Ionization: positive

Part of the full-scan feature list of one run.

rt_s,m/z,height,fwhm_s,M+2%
901,596.590,2.1e1,4,-
901,547.496,1.2e1,7,-
901,245.880,5.4e1,22,-
901,314.271,2.2e1,5,-
901,581.585,1.3e1,2,-
901,364.331,8.1e0,6,-
901,381.206,8.1e0,6,-
902,144.982,3.9e1,5,-
902,636.635,2.7e1,3,-
902,634.620,2.2e1,13,-
902,484.475,1.8e1,4,-
902,182.188,1.5e1,15,-
902,688.663,9.1e0,6,-
902,284.909,4.7e1,15,-
902,566.557,3.3e1,7,-
902,138.980,2.7e1,4,-
902,494.454,2.2e1,3,-
902,337.165,2.1e1,5,-
902,660.645,1.9e1,3,-
902,542.218,1.9e1,5,-
902,567.552,1.7e1,4,-
902,101.962,1.6e1,4,-
903,482.467,2.4e1,4,-
903,632.603,2.3e1,4,-
903,604.566,2.1e1,8,-
903,137.965,1.3e1,5,-
903,508.261,2.0e1,5,-
903,555.572,1.0e1,3,-
904,485.274,1.8e1,4,-
904,102.127,1.3e1,8,-
904,758.587,7.1e0,3,-
904,578.564,2.3e1,4,-
904,113.517,1.8e1,10,-
904,682.614,1.0e1,5,-
905,144.979,4.3e1,3,-
905,467.275,3.4e1,13,-
905,620.601,3.0e1,11,-
905,244.888,2.2e1,7,-
905,449.253,1.8e1,5,-
905,591.552,1.3e1,3,-
905,480.444,2.0e1,5,-
905,526.533,2.0e1,4,-
905,543.199,1.8e1,6,-
905,672.639,1.6e1,7,-
905,101.966,1.2e1,4,-
905,682.143,1.1e1,5,-
906,641.115,1.4e1,6,-
906,580.219,1.2e1,4,-
906,588.548,2.8e1,6,-
906,468.452,1.8e1,5,-
906,679.670,1.4e1,5,-
907,510.499,2.7e1,5,-
907,113.965,1.6e1,9,-
907,606.595,2.7e1,4,-
907,465.253,2.4e1,5,-
907,167.985,1.7e1,10,-
907,185.981,1.4e1,5,-
907,215.885,1.4e1,4,-
908,541.205,4.9e1,16,-
908,548.513,3.1e1,7,-
908,522.497,3.0e1,9,-
908,618.593,2.5e1,3,-
908,518.468,2.2e1,3,-
908,644.596,1.7e1,5,-
908,111.278,1.4e1,4,-
908,512.507,2.6e1,4,-
908,112.086,1.4e1,5,-
908,530.464,1.4e1,5,-
908,103.960,1.2e1,5,-
908,591.559,1.2e1,4,-
908,927.243,1.2e1,3,-
908,484.369,8.9e0,4,-
909,165.990,4.5e1,34,-
909,540.550,2.8e1,4,-
909,256.918,2.7e1,6,-
909,167.989,2.1e1,4,-
909,551.525,2.1e1,3,-
909,485.288,2.1e1,4,-
909,662.634,2.0e1,5,-
909,109.515,6.1e0,5,-
910,223.992,5.0e1,10,-
910,101.508,4.5e1,21,-
910,646.608,2.2e1,5,-
910,484.481,1.9e1,5,-
910,302.891,1.5e1,5,-
910,443.324,1.1e1,6,-
910,552.536,3.2e1,5,-
910,568.571,2.6e1,7,-
910,634.629,2.5e1,5,-
910,547.500,1.0e1,3,-
910,700.666,8.1e0,5,-
910,451.797,7.6e0,9,-
911,110.019,2.5e1,18,-
911,616.562,2.4e1,4,-
911,506.459,2.1e1,11,-
911,494.802,2.1e1,7,-
911,680.674,1.4e1,7,-
911,284.911,4.8e1,8,-
911,142.990,4.3e1,23,-
911,223.988,4.1e1,4,-
